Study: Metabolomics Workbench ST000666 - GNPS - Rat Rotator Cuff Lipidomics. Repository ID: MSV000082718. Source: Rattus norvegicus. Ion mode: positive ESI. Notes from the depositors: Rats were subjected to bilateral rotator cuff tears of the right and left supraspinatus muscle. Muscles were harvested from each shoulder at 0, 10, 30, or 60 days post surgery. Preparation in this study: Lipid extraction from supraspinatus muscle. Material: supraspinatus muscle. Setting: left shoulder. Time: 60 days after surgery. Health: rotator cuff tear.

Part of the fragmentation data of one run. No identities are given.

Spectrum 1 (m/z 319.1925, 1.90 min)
195.0357 100
253.0881 5
319.1938 78

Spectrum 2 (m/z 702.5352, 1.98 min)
177.1130 2
184.0720 8
217.0174 60
337.2047 2
370.2137 2
401.1925 6
401.3410 3
411.0418 13
411.2468 2
411.3722 4
503.3030 2
685.5063 14
700.3240 2
702.5372 100

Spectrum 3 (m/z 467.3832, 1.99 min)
59.0637 9
239.1485 4
266.2833 32
283.2621 10
284.2954 19
364.2630 4
402.3623 9
420.2879 13
421.3510 5
421.3730 3
438.2962 100
438.3795 3
467.3836 9

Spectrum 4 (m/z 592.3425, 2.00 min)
104.1070 3
184.0726 11
185.0770 4
186.0785 4
371.2263 7
376.3167 5
438.3003 16
489.2354 21
492.3440 3
494.3087 6
494.3472 7
511.3576 11
512.3612 92
532.3405 4
548.3091 100
548.3677 38
553.4267 14
570.3335 5
570.4144 4
570.4567 44
592.3444 56

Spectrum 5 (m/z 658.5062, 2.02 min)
184.0734 21
597.4577 3
608.3261 6
614.1839 4
614.4739 19
617.1815 8
641.4802 6
646.2741 23
646.4051 100
658.5065 53

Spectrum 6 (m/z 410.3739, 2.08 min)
59.0634 56
149.0226 2
335.2945 15
352.3217 20
369.2109 3
410.3740 100

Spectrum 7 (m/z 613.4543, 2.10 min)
184.0732 49
327.2880 6
492.3440 20
510.3549 100
613.4554 7

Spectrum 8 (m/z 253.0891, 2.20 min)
59.0635 39
116.9680 31
195.0355 100
237.0824 3
253.0885 7

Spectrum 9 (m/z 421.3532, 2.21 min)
195.0351 36
217.0177 100
311.0182 4
371.0578 12
411.0451 16

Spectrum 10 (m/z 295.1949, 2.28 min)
56.9677 2
59.0641 2
101.1079 3
116.9685 8
195.0353 57
217.0173 54
237.0822 54
243.1343 2
253.1552 3
295.1931 100

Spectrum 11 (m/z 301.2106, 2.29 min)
180.9781 9
187.0579 3
192.9296 3
195.0352 69
196.0376 6
212.1437 3
213.0793 4
217.0179 51
237.0822 100
243.1237 5
275.0167 4
295.1935 100
301.2104 76

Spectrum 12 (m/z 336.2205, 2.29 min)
195.0350 13
217.0186 9
237.0810 11
295.1938 65
301.2121 29
313.2046 100
327.2171 5
331.2195 16

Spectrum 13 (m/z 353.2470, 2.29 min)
146.8713 3
148.8892 4
195.0369 4
217.0157 4
232.9850 8
237.0835 7
250.9916 6
269.0122 3
293.0031 8
295.1953 34
301.2105 11
313.2050 100
331.2169 9
336.2976 12
353.2498 13

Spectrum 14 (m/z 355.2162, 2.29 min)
237.0838 5
250.9918 5
263.2398 5
269.0008 7
295.1943 44
297.1924 3
301.2086 5
311.0149 11
313.2041 100
331.2159 10
337.2654 3
353.2472 6
353.3188 7

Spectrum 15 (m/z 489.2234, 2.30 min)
148.8888 7
232.9832 22
250.9928 11
263.2392 4
268.9995 3
269.0117 4
295.1939 30
301.2133 9
311.0133 10
313.2049 100
327.2189 3
331.2182 15
336.2954 4
337.2759 6
337.3115 4
353.2542 11
355.2113 6
355.2509 8
355.2819 18
355.3238 5
489.2213 74

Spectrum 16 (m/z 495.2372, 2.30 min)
148.8890 5
195.0359 4
217.0182 11
232.9834 3
238.9989 30
250.9940 20
269.0033 30
287.0198 9
295.1929 21
311.0167 6
313.2054 67
327.2324 3
331.2194 8
336.2969 4
353.2357 4
353.3276 4
355.2440 4
355.2789 9
355.3105 6
454.1856 8
472.1987 6
489.2217 100
489.3192 4
495.2427 8

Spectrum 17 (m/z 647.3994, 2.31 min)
184.0704 5
195.0353 11
217.0178 5
238.9988 14
259.0673 5
269.0052 19
295.1920 10
301.2133 6
306.1141 13
311.0494 4
313.1867 15
313.2059 27
341.3035 21
355.2166 5
355.2600 6
365.2549 4
454.1927 5
472.2038 5
485.7636 6
487.2571 3
487.2836 37
489.2233 69
490.2203 5
491.1523 9
491.2109 10
491.2461 5
495.2472 7
546.3551 100
546.4147 8
551.2321 5
551.3563 7
551.3918 20
551.4365 23
551.4730 8
587.1936 29
605.1887 8

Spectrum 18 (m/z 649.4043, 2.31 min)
184.0739 10
217.0215 7
250.9985 5
259.0670 8
269.0007 8
287.0034 4
294.8625 6
301.0812 6
313.2064 19
341.2947 6
355.2836 9
415.3013 7
449.1339 12
454.1907 19
487.2786 37
489.2231 47
491.2240 11
495.2184 5
495.3738 4
509.1344 7
546.3469 100
546.4011 9
551.4349 38
587.1611 4
587.1911 41
587.2422 8
587.2661 14
605.2177 8
647.0560 8
647.1672 4
647.2390 4
647.3746 13
647.4090 19
647.4246 9
647.5244 17
649.4087 83

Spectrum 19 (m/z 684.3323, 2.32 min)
184.0729 23
427.0103 8
428.0137 5
445.0195 8
446.0217 5
546.3547 4
649.4027 12
650.4393 100
684.3295 36

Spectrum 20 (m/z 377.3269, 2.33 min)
256.9628 10
274.9745 11
292.9846 5
295.1940 55
313.2048 100
331.2150 12
336.2200 8
355.2496 3

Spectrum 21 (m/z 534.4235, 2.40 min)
59.0629 22
177.1109 1
184.0714 1
195.0354 2
267.2726 1
283.1722 7
285.2808 1
288.2568 1
341.3045 26
353.0807 1
381.0439 1
397.0453 1
399.1308 1
405.2240 2
415.0485 1
421.2681 1
442.9835 2
451.2599 1
457.1331 1
458.3721 2
464.3129 3
465.3749 5
473.9698 1
475.2824 1
476.2855 2
482.1861 1
482.2828 2
482.3218 15
482.3760 2
482.4020 13
492.3318 1
516.3326 1
534.4245 100

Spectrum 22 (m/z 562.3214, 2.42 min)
104.1086 5
184.0727 29
185.0764 8
186.0774 5
341.3026 5
447.2841 5
503.2553 16
506.2886 5
506.3601 19
509.3630 7
524.3686 69
527.3773 75
562.3246 100

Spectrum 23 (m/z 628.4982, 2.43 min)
184.0734 13
506.3615 9
524.3693 100
582.4225 5
628.4966 16

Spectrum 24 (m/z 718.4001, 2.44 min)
184.0725 9
506.3613 5
524.3693 100
616.1747 20
674.2310 4
674.4305 4
718.4005 17

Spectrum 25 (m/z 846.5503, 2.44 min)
184.0727 10
506.3608 7
524.3696 100
616.1764 7
718.3991 17
828.5323 4
846.5481 40

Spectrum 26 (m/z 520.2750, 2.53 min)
341.3044 11
443.2530 16
459.2189 9
461.2643 74
477.2292 31
479.1988 25
497.2111 7
504.3061 100
520.2711 52

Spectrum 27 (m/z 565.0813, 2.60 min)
184.0727 10
195.0350 31
268.9498 3
310.9965 5
329.0049 13
371.0536 100
479.3902 6
496.4197 10
501.3740 6
532.3808 6
550.3841 59
565.0809 6

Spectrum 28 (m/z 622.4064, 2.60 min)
184.0731 25
195.0352 24
268.9486 4
310.9953 6
329.0074 19
371.0545 100
481.3546 4
496.4176 4
532.3754 3
550.3848 30
565.0866 8
622.4076 59

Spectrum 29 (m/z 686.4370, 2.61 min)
337.0244 13
393.0867 12
469.1153 8
525.1779 40
581.2424 98
637.3044 100
686.4385 9

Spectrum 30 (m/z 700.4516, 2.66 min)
184.0731 6
525.1788 10
581.2419 31
637.3030 42
640.3144 5
654.3309 4
659.2860 100
700.4541 27

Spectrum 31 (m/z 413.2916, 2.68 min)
59.0634 43
60.0658 6
98.9745 2
146.8715 2
148.8881 2
184.0731 2
215.1522 2
217.0204 2
219.0217 2
232.9831 5
242.1898 1
250.9954 9
254.9771 2
269.0031 9
279.3068 5
292.0200 1
293.0051 8
297.3104 2
311.0142 15
314.9909 4
315.0504 2
315.1803 2
315.2852 2
349.2452 3
351.2525 2
352.9400 3
353.2213 2
365.2390 1
367.2536 11
369.2674 6
395.2820 12
413.2957 100

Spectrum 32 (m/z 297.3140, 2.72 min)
59.0637 20
69.0729 9
71.0870 3
83.0890 4
95.0841 4
97.0999 5
103.0887 4
116.9676 3
195.0359 61
197.0426 3
214.9609 5
237.0830 100
238.0967 3
239.0433 21
239.0870 4
265.2570 6
277.2896 18
282.2819 56
295.1332 8
295.1778 5
295.3000 30

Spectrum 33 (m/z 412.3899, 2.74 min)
59.0639 100
195.1225 9
217.0164 9
218.0171 5
319.2987 14
336.3248 12
354.3370 15
391.3415 80
408.3686 17
412.3903 79

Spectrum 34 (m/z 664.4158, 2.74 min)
184.0727 43
217.0160 6
218.0228 7
319.3017 5
336.3268 4
354.3402 5
391.3410 32
395.3586 3
408.3680 10
412.2805 2
412.3899 73
606.4115 15
606.4396 3
664.4186 100

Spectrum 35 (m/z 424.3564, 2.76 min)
59.0634 34
149.0245 17
151.0952 20
161.1324 8
177.1120 4
184.0732 37
185.0679 7
195.0371 19
230.2472 26
239.1488 41
239.1602 32
308.2942 100
313.2658 9
320.2859 5
321.2946 27
341.2383 6
353.3548 19
357.0184 35
364.2684 6
382.0483 10
383.2279 16
389.3068 6
407.3092 17
407.3224 10
407.3523 31

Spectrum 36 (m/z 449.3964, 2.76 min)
59.0628 35
149.0226 5
151.0937 5
184.0695 8
195.0363 43
230.2471 12
239.1465 50
255.0017 21
255.1663 6
275.0186 9
308.2957 60
320.2917 3
321.2858 28
336.3157 7
341.2476 12
348.2192 5
353.3392 9
353.3493 9
357.0238 6
372.9726 4
374.2813 4
383.2265 6
389.2421 11
407.2612 4
407.3440 48
424.2259 17
424.2627 12
424.2796 6
424.3223 28
424.3461 47
424.3782 24
424.4257 100
431.0294 16
449.3947 73

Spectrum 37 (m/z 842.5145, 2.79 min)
184.0731 26
466.3238 3
520.3760 8
538.3873 100
842.5213 87

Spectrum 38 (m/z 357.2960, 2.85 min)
135.1170 5
149.1328 4
195.0359 100
237.0835 52
247.2433 12
265.2525 24
339.2908 22
357.3008 26

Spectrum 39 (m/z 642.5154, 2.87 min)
89.0607 1
133.0849 2
151.0957 1
177.1128 3
211.2417 1
221.1416 1
255.2761 1
265.1655 1
265.2565 2
279.1627 1
293.1904 1
299.2929 2
301.2733 1
319.2843 14
327.0410 1
339.2906 2
343.3242 2
357.3035 3
405.3187 1
405.3593 5
415.2501 3
415.2868 1
422.2359 2
422.3290 2
422.3818 5
478.3277 1
582.1130 1
582.8246 1
599.3438 1
625.3735 1
625.4872 21
640.4750 1
642.5150 100

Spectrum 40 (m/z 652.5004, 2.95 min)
309.2807 12
371.2286 5
441.3205 4
448.3172 3
466.3312 11
518.3739 3
581.4618 29
598.2927 6
598.3924 5
598.4899 100
635.4762 5
652.5016 20
